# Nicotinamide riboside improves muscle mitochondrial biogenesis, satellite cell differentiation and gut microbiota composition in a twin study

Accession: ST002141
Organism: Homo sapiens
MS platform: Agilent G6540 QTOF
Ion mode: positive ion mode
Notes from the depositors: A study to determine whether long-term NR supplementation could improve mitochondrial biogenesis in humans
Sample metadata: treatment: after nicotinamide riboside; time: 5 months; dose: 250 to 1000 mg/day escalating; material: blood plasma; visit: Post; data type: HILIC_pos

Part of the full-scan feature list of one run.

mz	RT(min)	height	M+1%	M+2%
250.179	2.63	4.1e2	-	-
226.128	2.63	4.0e2	-	-
117.138	2.63	3.7e2	-	-
285.298	2.64	6.2e2	-	-
294.253	2.64	4.0e2	-	-
209.102	2.65	1.2e3	-	-
276.196	2.65	1.0e3	-	-
158.154	2.65	8.2e2	-	-
615.487	2.66	7.8e2	-	-
365.348	2.66	7.0e2	-	-
203.064	2.66	6.3e2	-	-
156.113	2.66	5.8e2	-	-
288.227	2.66	4.0e2	-	-
537.536	2.67	1.2e3	-	-
231.085	2.67	9.0e2	-	-
299.139	2.67	8.4e2	-	-
114.055	2.67	8.3e2	-	-
309.296	2.68	4.8e2	-	-
244.191	2.69	1.4e3	-	-
325.200	2.69	5.3e2	-	-
150.126	2.69	4.6e2	-	-
746.562	2.69	3.8e2	-	-
282.280	2.70	7.1e2	-	-
157.134	2.70	6.2e2	-	-
629.498	2.70	4.2e2	-	-
364.341	2.71	1.6e3	-	-
469.393	2.71	8.3e2	-	-
333.299	2.71	6.8e2	-	-
157.170	2.71	4.7e2	-	-
688.519	2.71	4.5e2	-	-
185.165	2.71	3.9e2	-	-
409.371	2.72	7.7e2	-	-
243.208	2.72	6.4e2	-	-
251.184	2.72	5.6e2	-	-
337.313	2.72	4.4e2	-	-
153.138	2.72	3.7e2	-	-
213.195	2.73	5.1e2	-	-
601.470	2.73	4.3e2	-	-
665.459	2.73	3.9e2	-	-
208.170	2.73	3.7e2	-	-
251.157	2.73	3.7e2	-	-
235.131	2.73	3.7e2	-	-
192.101	2.74	7.6e2	-	-
272.233	2.74	6.6e2	-	-
556.442	2.75	1.8e3	-	-
300.202	2.75	4.8e2	-	-
386.127	2.75	4.0e2	-	-
262.253	2.76	6.5e2	-	-
171.149	2.76	6.1e2	-	-
289.292	2.76	4.5e2	-	-
265.115	2.76	4.2e2	-	-
372.276	2.76	4.0e2	-	-
490.208	2.77	1.3e3	-	-
491.209	2.77	7.3e2	-	-
274.017	2.77	5.2e2	-	-
429.340	2.77	4.6e2	-	-
283.173	2.77	4.0e2	-	-
651.533	2.78	6.7e2	-	-
428.385	2.79	6.7e2	-	-
242.224	2.79	6.1e2	-	-
340.354	2.79	4.7e2	-	-
356.079	2.79	4.4e2	-	-
234.221	2.81	6.7e2	-	-
252.208	2.81	3.8e2	-	-
227.176	2.82	1.2e3	-	-
512.188	2.82	7.1e2	-	-
378.325	2.82	6.9e2	-	-
227.156	2.82	6.6e2	-	-
181.133	2.82	6.6e2	-	-
142.097	2.82	5.8e2	-	-
470.812	2.82	4.9e2	-	-
659.514	2.82	4.9e2	-	-
131.162	2.82	4.8e2	-	-
557.446	2.83	6.9e2	-	-
931.527	2.83	6.3e2	69	-
243.290	2.83	5.7e2	-	-
193.143	2.83	5.7e2	-	-
288.088	2.83	4.5e2	-	-
309.293	2.83	4.4e2	-	-
145.076	2.83	4.1e2	-	-
675.674	2.83	3.7e2	-	-
364.306	2.84	4.3e2	-	-
62.929	2.84	4.0e2	-	-
158.117	2.85	1.2e3	-	-
172.098	2.85	5.0e2	-	-
167.073	2.86	2.1e3	-	-
180.102	2.86	7.5e2	-	-
359.123	2.86	6.9e2	-	-
213.143	2.86	4.7e2	-	-
888.568	2.86	4.0e2	-	-
311.314	2.87	1.1e3	-	-
494.810	2.87	7.5e2	-	-
496.336	2.87	6.4e2	-	-
174.126	2.87	4.5e2	-	-
251.157	2.87	4.3e2	-	-
222.113	2.87	3.8e2	-	-
168.123	2.88	7.8e2	-	-
585.472	2.88	5.3e2	-	-
158.964	2.89	7.7e2	-	-
372.273	2.89	4.2e2	-	-
227.173	2.90	1.2e3	-	-
440.385	2.90	5.9e2	-	-
243.206	2.90	5.2e2	-	-
210.160	2.90	4.2e2	-	-
252.205	2.90	4.0e2	-	-
541.274	2.91	5.2e2	-	-
406.201	2.91	4.7e2	-	-
408.332	2.91	4.3e2	-	-
181.169	2.92	4.4e2	-	-
334.305	2.92	4.3e2	-	-
132.102	2.93	2.1e3	-	-
157.169	2.93	5.1e2	-	-
386.123	2.93	5.0e2	-	-
195.148	2.94	4.8e2	-	-
145.133	2.95	1.0e3	-	-
322.285	2.95	6.0e2	-	-
385.347	2.95	4.6e2	-	-
454.376	2.95	4.4e2	-	-
347.315	2.95	4.2e2	-	-
599.503	2.96	1.4e3	56	-
391.341	2.96	6.1e2	-	-
272.232	2.96	5.8e2	-	-
166.087	2.96	4.7e2	-	-
227.209	2.96	4.1e2	-	-
881.514	2.97	9.0e2	43	-
629.550	2.97	6.2e2	-	-
702.537	2.97	6.0e2	-	-
193.142	2.97	5.6e2	-	-
283.174	2.97	3.8e2	-	-
440.377	2.97	3.8e2	-	-
453.397	2.98	8.6e2	-	-
707.491	2.98	7.6e2	-	-
214.180	2.98	4.4e2	-	-
520.336	2.98	4.0e2	-	-
527.434	2.99	1.3e3	-	-
158.068	2.99	6.6e2	-	-
672.524	2.99	4.6e2	-	-
265.116	2.99	4.1e2	-	-
746.557	2.99	3.9e2	-	-
316.321	3.00	9.0e2	-	-
139.050	3.00	5.0e2	-	-
675.680	3.00	3.7e2	-	-
382.379	3.01	7.0e2	-	-
262.253	3.01	5.0e2	-	-
365.345	3.01	4.7e2	-	-
710.213	3.01	4.1e2	-	-
614.484	3.03	1.7e3	-	-
229.196	3.03	6.5e2	-	-
628.499	3.04	7.3e2	-	-
242.222	3.04	7.0e2	-	-
231.170	3.04	7.0e2	-	-
153.138	3.04	4.4e2	-	-
141.102	3.04	3.8e2	-	-
285.298	3.05	6.6e2	-	-
746.561	3.05	4.1e2	-	-
454.374	3.05	4.0e2	-	-
469.393	3.06	8.8e2	-	-
316.319	3.06	4.9e2	-	-
319.285	3.06	4.8e2	-	-
119.090	3.06	4.1e2	-	-
601.519	3.07	6.2e2	-	-
213.197	3.07	5.5e2	-	-
300.203	3.07	5.3e2	-	-
528.432	3.07	4.0e2	-	-
150.113	3.08	1.4e3	-	-
226.178	3.08	1.2e3	-	-
158.068	3.08	5.1e2	-	-
92.933	3.08	4.0e2	-	-
364.307	3.09	5.0e2	-	-
181.133	3.09	4.6e2	-	-
162.126	3.09	4.2e2	-	-
228.232	3.09	4.1e2	-	-
208.132	3.09	3.9e2	-	-
237.233	3.10	7.9e2	-	-
337.142	3.10	6.8e2	-	-
131.162	3.10	4.9e2	-	-
199.181	3.10	4.7e2	-	-
147.983	3.10	4.6e2	-	-
540.447	3.11	1.6e3	-	-
603.531	3.11	8.4e2	-	-
381.340	3.11	7.9e2	-	-
309.298	3.11	4.6e2	-	-
497.422	3.12	7.6e2	-	-
319.282	3.12	4.6e2	-	-
675.672	3.12	4.1e2	-	-
396.358	3.12	3.7e2	-	-
125.938	3.13	8.9e2	-	-
114.055	3.13	8.6e2	-	-
333.297	3.13	4.7e2	-	-
272.230	3.13	4.6e2	-	-
86.908	3.14	1.6e3	-	-
239.150	3.14	1.0e3	-	-
206.192	3.14	5.1e2	-	-
571.460	3.15	1.1e3	-	-
513.419	3.15	9.0e2	-	-
199.128	3.15	8.3e2	-	-
452.357	3.15	4.7e2	-	-
398.370	3.15	3.8e2	-	-
227.176	3.16	1.1e3	-	-
242.219	3.16	6.0e2	-	-
